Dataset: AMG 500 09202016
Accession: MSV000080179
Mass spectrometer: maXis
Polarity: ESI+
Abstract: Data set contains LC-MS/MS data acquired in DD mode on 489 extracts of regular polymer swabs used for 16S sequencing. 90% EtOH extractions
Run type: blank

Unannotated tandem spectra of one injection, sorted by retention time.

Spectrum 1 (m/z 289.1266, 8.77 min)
strong (>30%): 287.1096 289.1273
medium (5-30%): 97.1009 107.0730 121.0295 189.0759 205.0702 228.1543 235.1645 251.2038 253.1205 287.2022

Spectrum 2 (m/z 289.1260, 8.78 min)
strong (>30%): 289.1270
medium (5-30%): 80.9450 121.0404 121.0884 205.1305 208.1263 227.1947 270.1680 287.1170 287.2557

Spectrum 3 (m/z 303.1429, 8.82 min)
strong (>30%): 303.1414
medium (5-30%): 150.9444 175.0113 261.1449 301.1344
weak (<5%): 93.0672 175.0934 260.0833 290.8886 300.8164 301.3570

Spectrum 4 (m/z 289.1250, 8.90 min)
strong (>30%): 289.1224
medium (5-30%): 177.0930 225.2238 227.2118 234.2373 247.9643 270.2385 287.1097 287.1664 287.1988
weak (<5%): 285.9464

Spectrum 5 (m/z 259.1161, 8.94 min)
strong (>30%): 259.1159
weak (<5%): 118.0639 118.9294 188.1186 230.2435 241.1639 257.0971

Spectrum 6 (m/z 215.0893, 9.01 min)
strong (>30%): 215.0901
weak (<5%): 81.0691 95.0177 171.0995 197.1635

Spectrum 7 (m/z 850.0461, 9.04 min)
strong (>30%): 807.9979
medium (5-30%): 117.0895 243.9413 245.9371 246.9206 337.9492 543.9586 675.9784 693.9949 808.9981 850.0490
weak (<5%): 212.9153 247.9401 248.9152 265.2525 283.2676 299.9290 319.9364 563.9611

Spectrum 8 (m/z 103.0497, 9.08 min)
strong (>30%): 103.0492
medium (5-30%): 82.0408 85.0292

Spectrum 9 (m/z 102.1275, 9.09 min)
strong (>30%): 102.1268
medium (5-30%): 101.0683 102.0889

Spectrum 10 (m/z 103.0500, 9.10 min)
strong (>30%): 102.1280 103.0496
medium (5-30%): 102.0282 102.0879

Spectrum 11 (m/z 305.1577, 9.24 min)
strong (>30%): 303.1419 305.1562
medium (5-30%): 193.1941 286.2361

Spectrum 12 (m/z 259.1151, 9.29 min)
strong (>30%): 259.1142
medium (5-30%): 134.0899 175.1292 257.0980 257.2635 257.2992

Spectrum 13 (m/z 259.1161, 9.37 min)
strong (>30%): 259.1176
medium (5-30%): 257.2247

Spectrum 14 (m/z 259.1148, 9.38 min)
strong (>30%): 259.1174
medium (5-30%): 123.1126 257.0843

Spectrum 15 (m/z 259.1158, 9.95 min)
strong (>30%): 259.1134
medium (5-30%): 91.0527 131.0502 141.0913
weak (<5%): 213.1003

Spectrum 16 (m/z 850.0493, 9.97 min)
strong (>30%): 808.0020
medium (5-30%): 245.9388 451.9525 675.9806 809.0006 850.0500
weak (<5%): 117.0907 175.9887 236.9610 299.9287

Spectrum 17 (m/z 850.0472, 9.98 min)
strong (>30%): 807.9997
medium (5-30%): 245.9365 543.9567 563.9630 655.9672 675.9825 809.0087 850.0461
weak (<5%): 243.9439 299.9285 319.9331

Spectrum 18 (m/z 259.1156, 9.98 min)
strong (>30%): 93.0707 150.1012

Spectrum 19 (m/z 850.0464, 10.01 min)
strong (>30%): 807.9981
medium (5-30%): 117.0909 245.9373 675.9811 809.0016 850.0510
weak (<5%): 243.9424 451.9595 693.9829 810.0173

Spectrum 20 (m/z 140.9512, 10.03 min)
strong (>30%): 126.9728 140.9526
medium (5-30%): 81.0667

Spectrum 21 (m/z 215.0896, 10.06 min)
strong (>30%): 215.0903
medium (5-30%): 215.0116

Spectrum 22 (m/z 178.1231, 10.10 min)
strong (>30%): 178.1247
medium (5-30%): 119.0515 120.0537 132.9618 139.0866 148.0966
weak (<5%): 137.9625 149.1076 155.9728

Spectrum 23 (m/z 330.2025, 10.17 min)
strong (>30%): 124.0861 165.1149 207.1221
medium (5-30%): 79.0529 83.0558 95.0870 125.0689 125.0983 126.0633 134.0638 148.0865 162.9079 166.0992 183.0606 184.1350 194.1646 204.8954 216.1219 226.8948 230.1419 231.1393 241.8933 249.9121 290.8980 296.8964 308.8999 326.9121 330.2025

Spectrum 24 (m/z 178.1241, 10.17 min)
strong (>30%): 178.1270
medium (5-30%): 102.9488 106.0750 107.0621 119.0337 119.0465 136.0795 138.0740 148.0838 153.9409

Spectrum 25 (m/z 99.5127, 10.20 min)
strong (>30%): 87.0034 97.0092 97.0291
medium (5-30%): 92.9476 96.0052 97.0778 98.0015

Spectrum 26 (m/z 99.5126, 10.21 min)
strong (>30%): 97.0096
medium (5-30%): 88.0027 98.0073

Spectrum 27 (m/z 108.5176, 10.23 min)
strong (>30%): 97.0085 98.0122 106.0154
medium (5-30%): 79.0142 86.9697 88.0025 94.0109 96.0075 98.9151 98.9443 100.9513 107.0172

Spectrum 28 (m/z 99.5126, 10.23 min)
strong (>30%): 97.0092
medium (5-30%): 87.0052 88.0049 98.0079
weak (<5%): 74.9363 89.0014 92.9475

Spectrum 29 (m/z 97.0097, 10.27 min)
strong (>30%): 95.0344 97.0081
medium (5-30%): 74.9371 74.9489 85.0069 85.9603 87.0033

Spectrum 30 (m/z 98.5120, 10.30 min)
strong (>30%): 87.0042 96.0095 97.0099
medium (5-30%): 88.0039 95.0132

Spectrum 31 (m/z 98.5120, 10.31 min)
strong (>30%): 87.0042 96.0091 97.0095
medium (5-30%): 88.0042 90.9468 95.0111

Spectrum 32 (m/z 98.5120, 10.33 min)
strong (>30%): 87.0038 96.0093 97.0098
medium (5-30%): 88.0042 88.0232 95.0120
weak (<5%): 77.9989

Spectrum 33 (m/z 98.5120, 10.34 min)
strong (>30%): 87.0038 96.0095 97.0103
medium (5-30%): 77.9979 86.0059 88.0214 90.9474 95.0113

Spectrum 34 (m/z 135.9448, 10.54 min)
strong (>30%): 105.9321 107.9546 109.9660 113.0339 121.0327 123.9506 125.9586 135.9431
medium (5-30%): 108.9562

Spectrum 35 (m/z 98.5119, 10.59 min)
strong (>30%): 87.0032 96.0093
medium (5-30%): 95.0083

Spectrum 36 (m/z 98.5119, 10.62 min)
strong (>30%): 87.0039 96.0091
weak (<5%): 86.0078 88.0078 95.0107

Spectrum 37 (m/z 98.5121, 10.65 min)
strong (>30%): 87.0040 96.0094
medium (5-30%): 77.9999 86.0072 97.0104
weak (<5%): 88.0057 95.0120

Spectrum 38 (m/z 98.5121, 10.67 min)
strong (>30%): 87.0038 96.0088
medium (5-30%): 86.0062 95.0138
weak (<5%): 95.0320

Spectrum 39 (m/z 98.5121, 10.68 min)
strong (>30%): 87.0041 96.0091
medium (5-30%): 90.9474 95.0124 97.0086

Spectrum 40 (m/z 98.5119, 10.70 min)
strong (>30%): 87.0038 96.0100
medium (5-30%): 78.0016 95.0119 97.0105

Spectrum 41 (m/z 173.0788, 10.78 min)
strong (>30%): 148.9772 173.0800
medium (5-30%): 85.9420 95.0824 104.9535 105.0325 107.9491 112.9549 117.9449 122.0213 125.9621 130.9669 132.0053 143.9745 144.9831 149.9382 150.0152 150.9715 158.9783 166.9841
weak (<5%): 108.9150 114.9381 131.9279 149.9781 154.9563 156.9702 167.9501 167.9675

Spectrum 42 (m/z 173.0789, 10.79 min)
strong (>30%): 148.9769 173.0800
medium (5-30%): 84.9611 107.0873 125.9623 130.9654 131.9351 131.9702 149.9436 149.9621 149.9767 150.0119 151.0180 153.9604 157.9763
weak (<5%): 81.9600 102.9458 117.9803 120.0146 124.9545 131.9530 132.0062 143.9706 146.9999 150.9492 151.9358 155.1028 155.9768

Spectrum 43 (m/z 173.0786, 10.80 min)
strong (>30%): 148.9774 173.0804
medium (5-30%): 84.9580 85.0266 86.0905 89.9381 90.9015 90.9513 95.0842 101.0593 104.0080 108.9117 119.9507 122.0182 125.9626 127.9750 130.9660 131.9285 133.9262 142.9669 145.9320 146.9613 149.1154 149.9460 149.9811 150.0125 153.9665 167.9551

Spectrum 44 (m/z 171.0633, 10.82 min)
strong (>30%): 148.9764 171.0620
medium (5-30%): 89.9071 89.9385 97.0066 102.9705 103.9559 107.9528 122.9706 125.9705 125.9839 126.9792 128.9844 131.9727 141.9608 146.0789 146.9810 150.0147 152.9730 153.0932 155.9708 158.9622 159.9757 167.9725
weak (<5%): 131.9303

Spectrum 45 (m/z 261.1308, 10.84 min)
strong (>30%): 261.1307
medium (5-30%): 167.0224 198.9292 209.0495 214.9195 233.9625 255.9058 259.1089 259.1281
weak (<5%): 127.8841 161.8961 207.8939 211.8913 216.9705 236.8905 237.0001 237.9700 259.1804

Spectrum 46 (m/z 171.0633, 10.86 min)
strong (>30%): 148.9776 171.0630
medium (5-30%): 79.0550 84.9599 89.9417 107.9518 109.0636 120.9574 124.0547 125.0924 125.9628 126.9630 128.9476 128.9676 131.9713 146.9630 147.9715 148.0136 149.9447 166.9967
weak (<5%): 144.0341 147.9420

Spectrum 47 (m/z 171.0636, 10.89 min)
strong (>30%): 148.9762 171.0631
medium (5-30%): 88.9510 122.0108 129.9316 130.9675 146.9578 146.9828 148.0183 161.0683 162.0105
weak (<5%): 89.9396 125.0008 125.9585 131.0118 131.9733 144.9656 153.0958 159.9688 165.9792

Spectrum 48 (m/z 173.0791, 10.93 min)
strong (>30%): 173.0781
medium (5-30%): 89.9378 125.9613 130.9685 131.9977 148.9786 149.9419 150.0113
weak (<5%): 90.9025 122.0186 126.9546 127.0001 129.9886 131.0081 131.9326 131.9734 133.9646 136.9484 139.8780 143.9776 145.9901 149.1859 150.9709 154.9610 155.9699 166.0002 167.9431

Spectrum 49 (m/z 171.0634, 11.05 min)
strong (>30%): 148.9748 171.0629
medium (5-30%): 84.9513 94.0706 113.9657 125.0008 125.9642 127.9844 130.9674 131.9710 141.9606 147.9435 158.9628 159.9667

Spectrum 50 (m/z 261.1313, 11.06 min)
strong (>30%): 261.1322
medium (5-30%): 93.0688 124.0890 143.8888 156.9977 165.0011 177.8899 186.9094 202.9878 211.8803 243.9188
weak (<5%): 255.9125 257.8488

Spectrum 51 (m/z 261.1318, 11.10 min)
strong (>30%): 261.1299
medium (5-30%): 111.8906 155.9901 166.9791 168.9240 173.0814 198.9549 223.9162 236.9456 237.0612 254.9522 259.1200
weak (<5%): 220.9079 229.9543
